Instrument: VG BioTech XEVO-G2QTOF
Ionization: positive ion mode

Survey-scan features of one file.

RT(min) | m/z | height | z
5.48 | 442.307 | 3.0e2 | -
5.48 | 575.292 | 3.2e2 | -
5.48 | 409.164 | 3.1e2 | -
5.49 | 423.292 | 3.2e2 | -
5.49 | 533.238 | 5.2e2 | -
5.49 | 267.175 | 3.8e2 | -
5.50 | 143.070 | 4.5e2 | -
5.50 | 409.170 | 4.8e2 | -
5.50 | 547.207 | 4.0e2 | -
5.51 | 737.341 | 3.2e2 | -
5.51 | 551.237 | 6.6e2 | -
5.51 | 408.261 | 6.1e2 | -
5.51 | 283.212 | 2.9e2 | -
5.51 | 283.206 | 3.8e2 | -
5.51 | 534.222 | 5.2e2 | -
5.51 | 547.197 | 4.2e2 | -
5.52 | 435.250 | 3.2e2 | -
5.52 | 186.958 | 2.9e2 | -
5.53 | 551.232 | 5.3e2 | -
5.53 | 592.288 | 3.5e2 | -
5.53 | 533.230 | 4.6e2 | -
5.54 | 90.504 | 2.8e2 | -
5.55 | 407.252 | 4.7e2 | -
5.55 | 407.266 | 3.1e2 | -
5.55 | 130.965 | 3.0e2 | -
5.55 | 739.359 | 2.8e2 | 1
5.55 | 549.228 | 3.0e2 | -
5.56 | 778.368 | 3.1e2 | -
5.56 | 130.967 | 3.5e2 | -
5.56 | 128.951 | 3.5e2 | -
5.56 | 584.245 | 3.8e2 | -
5.57 | 451.248 | 3.6e2 | -
5.57 | 739.337 | 3.1e2 | -
5.57 | 585.242 | 2.9e2 | -
5.57 | 397.127 | 3.7e2 | -
5.58 | 549.214 | 3.4e2 | -
5.58 | 317.179 | 3.7e2 | -
5.58 | 109.064 | 3.0e2 | -
5.59 | 486.244 | 4.9e2 | -
5.59 | 566.213 | 4.8e2 | 1
5.59 | 487.263 | 3.0e2 | -
5.59 | 397.131 | 6.2e2 | -
5.59 | 1121.508 | 6.0e2 | -
5.59 | 431.221 | 3.3e2 | -
5.59 | 618.259 | 6.3e2 | -
5.59 | 1122.487 | 4.0e2 | -
5.59 | 299.163 | 3.5e2 | -
5.59 | 126.098 | 2.8e2 | -
5.59 | 525.268 | 3.1e2 | -
5.59 | 1103.499 | 2.9e2 | -
5.59 | 639.183 | 6.8e2 | 1
5.59 | 107.085 | 3.3e2 | -
5.60 | 1202.499 | 6.5e2 | -
5.60 | 1203.435 | 7.1e2 | -
5.60 | 618.270 | 5.1e2 | 1
5.60 | 1204.452 | 3.5e2 | -
5.60 | 1103.483 | 3.1e2 | 1
5.60 | 468.253 | 3.0e2 | -
5.61 | 639.196 | 4.7e2 | -
5.61 | 468.244 | 4.4e2 | -
5.61 | 397.129 | 5.8e2 | -
5.61 | 171.093 | 3.6e2 | -
5.61 | 317.174 | 2.8e2 | -
5.61 | 618.242 | 2.8e2 | -
5.62 | 504.278 | 4.4e2 | -
5.62 | 1121.510 | 3.4e2 | -
5.63 | 397.135 | 3.6e2 | -
5.64 | 565.202 | 3.4e2 | -
5.65 | 721.350 | 6.6e2 | 1
5.65 | 169.976 | 3.6e2 | -
5.65 | 423.289 | 4.7e2 | -
5.65 | 503.260 | 6.4e2 | -
5.65 | 595.239 | 6.0e2 | -
5.66 | 405.281 | 3.8e2 | -
5.66 | 595.314 | 3.1e2 | -
5.67 | 169.979 | 4.2e2 | -
5.67 | 576.298 | 4.3e2 | -
5.67 | 130.966 | 3.4e2 | -
5.67 | 406.206 | 3.3e2 | -
5.68 | 721.350 | 6.0e2 | -
5.68 | 459.161 | 3.3e2 | 1
5.69 | 721.326 | 6.1e2 | -
5.69 | 583.221 | 3.4e2 | -
5.69 | 533.226 | 3.1e2 | -
5.69 | 110.020 | 4.5e2 | -
5.69 | 139.110 | 3.4e2 | -
5.69 | 520.292 | 3.5e2 | -
5.70 | 546.308 | 2.8e2 | -
5.71 | 520.296 | 6.4e2 | -
5.71 | 548.325 | 5.5e2 | -
5.71 | 442.315 | 3.1e2 | -
5.71 | 186.955 | 2.9e2 | -
5.71 | 125.094 | 4.4e2 | -
5.71 | 784.426 | 4.0e2 | -
5.71 | 707.373 | 3.2e2 | 1
5.71 | 541.222 | 2.9e2 | -
5.71 | 535.239 | 3.9e2 | -
5.71 | 130.967 | 3.8e2 | -
5.72 | 423.292 | 7.1e2 | 1
5.72 | 520.290 | 6.7e2 | -
5.72 | 784.405 | 4.4e2 | -
5.72 | 169.975 | 4.0e2 | -
5.72 | 365.142 | 6.5e2 | -
5.72 | 707.357 | 3.8e2 | -
5.74 | 125.096 | 6.2e2 | -
5.74 | 184.986 | 3.5e2 | -
5.75 | 423.281 | 4.3e2 | -
5.75 | 470.269 | 3.4e2 | -
5.75 | 442.312 | 2.8e2 | -
5.75 | 576.299 | 3.2e2 | -
5.76 | 128.951 | 3.9e2 | -
5.76 | 568.224 | 3.3e2 | -
5.77 | 169.974 | 3.2e2 | -
5.77 | 470.261 | 2.9e2 | -
5.78 | 112.017 | 5.9e2 | -
5.78 | 469.252 | 4.4e2 | -
5.78 | 153.128 | 3.0e2 | -
5.79 | 110.016 | 3.3e2 | -
5.80 | 110.019 | 4.6e2 | -
5.81 | 130.966 | 3.5e2 | -
5.81 | 111.520 | 3.1e2 | -
5.81 | 169.977 | 4.2e2 | -
5.81 | 169.974 | 3.1e2 | -
5.82 | 533.220 | 3.6e2 | -
5.83 | 110.022 | 4.0e2 | -
5.83 | 441.298 | 3.2e2 | -
5.84 | 171.102 | 3.6e2 | -
5.84 | 602.277 | 3.2e2 | -
5.85 | 569.242 | 6.6e2 | -
5.85 | 602.258 | 6.0e2 | -
5.85 | 381.149 | 4.8e2 | -
5.85 | 1134.435 | 3.2e2 | -
5.86 | 570.230 | 3.4e2 | -
5.86 | 1172.439 | 4.7e2 | -
5.86 | 95.085 | 3.7e2 | -
5.86 | 630.299 | 5.8e2 | 1
5.86 | 1073.520 | 4.9e2 | -
5.87 | 433.246 | 4.9e2 | -
5.87 | 533.197 | 4.8e2 | -
5.87 | 1135.445 | 3.8e2 | -
5.87 | 301.179 | 5.9e2 | -
5.87 | 124.085 | 4.6e2 | -
5.87 | 623.209 | 4.3e2 | -
5.87 | 551.216 | 4.8e2 | -
5.87 | 630.288 | 5.5e2 | -
5.87 | 1173.462 | 4.1e2 | -
5.87 | 624.201 | 2.8e2 | -
5.88 | 612.288 | 4.1e2 | -
5.88 | 158.964 | 2.8e2 | -
5.88 | 550.234 | 4.6e2 | -
5.88 | 416.230 | 3.3e2 | -
5.88 | 1115.463 | 3.2e2 | -
5.88 | 151.074 | 5.6e2 | -
5.88 | 1135.463 | 4.5e2 | -
5.88 | 1017.445 | 3.0e2 | -
5.89 | 1133.417 | 7.4e2 | -
5.89 | 1017.476 | 6.4e2 | -
5.89 | 1153.451 | 6.4e2 | 1
5.89 | 1037.462 | 3.7e2 | -
5.89 | 551.202 | 3.2e2 | -
5.89 | 1036.513 | 4.5e2 | -
5.89 | 1152.489 | 6.4e2 | -
5.89 | 735.306 | 6.0e2 | -
5.89 | 488.267 | 5.9e2 | -
5.89 | 1173.487 | 6.4e2 | -
5.89 | 1055.509 | 4.6e2 | -
5.89 | 603.269 | 4.5e2 | -
5.89 | 513.189 | 4.2e2 | -
5.89 | 550.204 | 3.5e2 | -
5.89 | 973.547 | 3.0e2 | -
5.89 | 301.177 | 6.2e2 | -
5.89 | 570.249 | 5.3e2 | -
5.89 | 973.524 | 3.5e2 | -
5.89 | 1173.510 | 3.0e2 | -
5.90 | 107.085 | 6.5e2 | -
5.90 | 551.221 | 4.5e2 | -
5.90 | 95.085 | 3.7e2 | -
5.90 | 533.210 | 6.8e2 | -
5.90 | 452.255 | 5.7e2 | -
5.90 | 124.084 | 5.8e2 | -
5.90 | 1092.500 | 3.8e2 | -
5.90 | 514.310 | 2.9e2 | -
5.90 | 974.539 | 2.9e2 | 1
5.90 | 633.711 | 2.8e2 | -
5.90 | 735.306 | 5.9e2 | -
5.90 | 1135.448 | 5.7e2 | -
5.90 | 151.076 | 5.3e2 | -
5.90 | 513.193 | 4.8e2 | -
5.90 | 1018.484 | 3.1e2 | -
5.90 | 533.222 | 2.9e2 | -
5.90 | 1153.468 | 5.5e2 | -
5.90 | 363.124 | 2.9e2 | -
5.91 | 1135.431 | 4.1e2 | -
5.91 | 1037.492 | 3.5e2 | -
5.91 | 265.159 | 4.1e2 | -
5.91 | 488.274 | 6.0e2 | -
5.91 | 1074.504 | 4.0e2 | -
5.91 | 414.286 | 3.4e2 | -
5.91 | 937.502 | 3.0e2 | -
5.91 | 1036.464 | 4.5e2 | -
5.91 | 603.259 | 3.7e2 | -
5.92 | 434.238 | 3.8e2 | -
5.92 | 603.272 | 2.9e2 | -
5.92 | 735.293 | 2.8e2 | -
5.92 | 630.288 | 6.5e2 | -
5.92 | 570.221 | 5.5e2 | -
5.92 | 488.267 | 4.2e2 | -
5.92 | 153.130 | 3.7e2 | -
5.92 | 1133.473 | 3.6e2 | -
5.92 | 301.175 | 3.0e2 | -
5.93 | 488.279 | 3.6e2 | -
5.93 | 169.976 | 2.8e2 | -
5.93 | 532.200 | 5.7e2 | -
5.93 | 470.258 | 4.4e2 | -
5.94 | 1151.469 | 4.5e2 | -
5.94 | 1133.425 | 4.2e2 | -
5.94 | 186.955 | 2.8e2 | -
5.94 | 283.169 | 4.1e2 | -
5.94 | 570.216 | 3.2e2 | -
5.95 | 1053.495 | 3.4e2 | -
5.95 | 1171.454 | 5.8e2 | -
5.95 | 550.213 | 3.8e2 | -
5.95 | 1171.491 | 2.8e2 | -
5.95 | 602.272 | 5.5e2 | -
5.96 | 170.086 | 7.1e2 | -
5.96 | 381.127 | 4.6e2 | -
5.96 | 602.286 | 2.9e2 | -
5.96 | 682.177 | 3.0e2 | -
5.96 | 600.291 | 6.5e2 | -
5.96 | 569.221 | 6.9e2 | -
5.96 | 550.214 | 5.2e2 | -
5.97 | 153.127 | 3.0e2 | -
5.97 | 110.020 | 3.7e2 | -
5.97 | 171.103 | 3.5e2 | -
5.97 | 602.272 | 3.5e2 | -
5.97 | 549.206 | 3.0e2 | -
5.99 | 568.226 | 6.5e2 | -
6.00 | 130.966 | 3.3e2 | -
6.00 | 169.980 | 3.0e2 | -
6.01 | 169.976 | 3.0e2 | -
6.01 | 90.506 | 3.3e2 | -
6.02 | 128.951 | 3.0e2 | -
6.02 | 486.264 | 2.8e2 | -
6.04 | 485.252 | 7.1e2 | -
6.04 | 548.321 | 3.9e2 | -
6.04 | 169.976 | 3.5e2 | -
6.05 | 211.135 | 6.6e2 | -
6.05 | 130.966 | 3.7e2 | -
6.05 | 193.122 | 3.6e2 | -
6.05 | 485.252 | 4.4e2 | -
6.06 | 110.019 | 3.9e2 | -
6.06 | 186.956 | 3.7e2 | -
6.06 | 151.110 | 3.6e2 | -
6.07 | 169.978 | 4.1e2 | -
6.08 | 128.950 | 4.1e2 | -
6.08 | 130.964 | 3.4e2 | -
6.08 | 130.968 | 2.8e2 | -
6.09 | 567.229 | 3.1e2 | -
6.10 | 130.968 | 3.0e2 | -
6.10 | 158.005 | 2.9e2 | -
6.12 | 169.975 | 5.1e2 | -
6.13 | 184.986 | 3.8e2 | -
6.14 | 158.956 | 4.4e2 | 1
6.14 | 130.967 | 4.2e2 | -
6.14 | 110.019 | 5.4e2 | -
6.15 | 532.333 | 3.1e2 | -
6.15 | 184.982 | 3.0e2 | -
6.16 | 186.956 | 2.9e2 | -
6.16 | 283.168 | 3.5e2 | -
6.16 | 551.233 | 5.3e2 | -
6.17 | 569.238 | 7.1e2 | -
6.17 | 551.224 | 5.3e2 | -
6.17 | 128.951 | 3.8e2 | -
6.18 | 226.183 | 5.7e2 | -
6.19 | 533.224 | 4.0e2 | -
6.19 | 570.245 | 3.2e2 | -
6.19 | 226.179 | 4.8e2 | -
6.19 | 567.224 | 3.4e2 | -
6.20 | 153.128 | 2.9e2 | -
6.21 | 517.232 | 4.1e2 | -
6.22 | 535.235 | 4.4e2 | -
6.22 | 125.095 | 3.8e2 | -
6.24 | 453.259 | 3.8e2 | -
6.26 | 1137.489 | 4.9e2 | 1
6.26 | 453.266 | 3.3e2 | -
6.26 | 552.253 | 2.8e2 | -
6.26 | 1057.522 | 2.8e2 | -
6.26 | 435.254 | 6.2e2 | 1
6.26 | 607.201 | 4.0e2 | -
6.26 | 533.216 | 3.6e2 | -
6.26 | 365.142 | 3.1e2 | -
6.27 | 170.089 | 6.1e2 | -
6.27 | 128.948 | 3.4e2 | -
6.27 | 552.238 | 7.5e2 | 1
6.28 | 471.264 | 5.1e2 | -
6.28 | 169.977 | 3.5e2 | -
6.29 | 600.297 | 3.3e2 | -
6.30 | 153.127 | 2.9e2 | -
6.30 | 90.508 | 3.0e2 | -
6.30 | 596.322 | 2.8e2 | -
6.31 | 435.256 | 3.2e2 | -
6.34 | 90.506 | 3.7e2 | -
6.34 | 471.273 | 3.1e2 | -
6.34 | 453.268 | 4.2e2 | -
6.35 | 169.976 | 4.2e2 | -
6.35 | 295.227 | 3.8e2 | -
6.35 | 285.184 | 4.5e2 | -
6.36 | 184.985 | 3.6e2 | -
6.36 | 186.958 | 3.1e2 | -
6.37 | 110.019 | 3.9e2 | -
6.37 | 155.107 | 3.3e2 | -
6.37 | 186.954 | 2.9e2 | -
6.37 | 453.253 | 3.3e2 | -
6.37 | 169.082 | 3.5e2 | -
6.38 | 169.977 | 3.5e2 | -
6.38 | 153.126 | 3.1e2 | -
6.39 | 295.230 | 3.0e2 | -
6.39 | 293.211 | 4.1e2 | -
6.40 | 90.505 | 3.4e2 | -
6.40 | 283.164 | 3.4e2 | -
6.41 | 128.950 | 3.4e2 | -
6.41 | 139.985 | 3.0e2 | -
6.42 | 90.505 | 3.5e2 | -
6.43 | 169.977 | 3.6e2 | -
6.43 | 515.214 | 6.5e2 | -
6.44 | 516.208 | 3.0e2 | -
6.45 | 130.966 | 3.3e2 | -
6.45 | 515.209 | 2.8e2 | -
6.46 | 153.128 | 3.7e2 | -
6.48 | 169.978 | 2.9e2 | -
6.49 | 184.984 | 3.8e2 | -
6.50 | 535.229 | 3.0e2 | -
6.50 | 455.276 | 4.2e2 | -
6.51 | 535.240 | 4.1e2 | -
6.51 | 453.259 | 3.7e2 | -
6.52 | 139.988 | 3.0e2 | -
6.52 | 125.098 | 3.3e2 | -
6.53 | 471.276 | 3.7e2 | -
6.53 | 169.974 | 3.6e2 | -
6.54 | 169.978 | 3.4e2 | -
6.54 | 453.262 | 3.1e2 | -
6.54 | 184.985 | 5.0e2 | -
6.54 | 110.019 | 6.4e2 | -
6.56 | 90.502 | 2.9e2 | -
6.56 | 128.949 | 2.8e2 | -
6.58 | 111.521 | 3.3e2 | -
6.59 | 186.957 | 3.1e2 | -
6.61 | 110.019 | 4.1e2 | -
6.63 | 184.986 | 3.5e2 | -
6.63 | 158.962 | 7.3e2 | -
6.63 | 90.505 | 3.2e2 | -
6.63 | 128.950 | 3.0e2 | -
6.63 | 139.989 | 2.8e2 | -
6.64 | 169.976 | 3.6e2 | -
6.64 | 533.226 | 2.9e2 | -
6.65 | 111.519 | 3.0e2 | -
6.66 | 128.951 | 2.8e2 | -
6.66 | 158.965 | 5.4e2 | -
6.67 | 158.956 | 3.6e2 | -
6.67 | 551.224 | 4.0e2 | -
6.67 | 184.987 | 3.1e2 | -
6.67 | 533.218 | 3.0e2 | -
6.67 | 110.020 | 3.9e2 | -
6.68 | 551.236 | 4.8e2 | -
6.69 | 169.978 | 2.8e2 | -
6.71 | 750.385 | 3.1e2 | -
6.71 | 749.363 | 5.7e2 | -
6.71 | 689.321 | 3.2e2 | -
6.72 | 184.983 | 2.8e2 | -
6.72 | 424.293 | 4.8e2 | -
6.73 | 689.366 | 5.4e2 | -
6.73 | 749.380 | 5.3e2 | 1
6.73 | 169.980 | 3.0e2 | -
6.74 | 130.966 | 3.3e2 | -
6.74 | 90.506 | 2.8e2 | -
6.74 | 112.518 | 3.0e2 | -
6.75 | 184.986 | 3.1e2 | -
6.78 | 449.228 | 3.6e2 | -
6.78 | 110.020 | 4.2e2 | -
6.78 | 184.984 | 3.7e2 | -
6.78 | 169.976 | 2.8e2 | -
6.79 | 130.966 | 2.8e2 | -
6.79 | 111.521 | 3.3e2 | -
6.82 | 453.270 | 3.2e2 | -
6.82 | 139.988 | 3.7e2 | -
6.82 | 469.254 | 3.6e2 | -
6.83 | 90.505 | 2.9e2 | -
6.83 | 267.173 | 3.7e2 | -
6.83 | 269.186 | 3.4e2 | -
6.84 | 228.194 | 2.9e2 | -
6.84 | 455.279 | 3.3e2 | -
6.84 | 295.225 | 3.2e2 | -
6.85 | 437.273 | 4.9e2 | -
6.85 | 113.016 | 3.0e2 | -
6.85 | 453.260 | 2.8e2 | -
6.85 | 228.198 | 3.1e2 | -
6.86 | 437.262 | 3.8e2 | -
6.86 | 530.316 | 4.4e2 | -
6.86 | 505.308 | 3.2e2 | -
6.86 | 265.155 | 3.9e2 | -
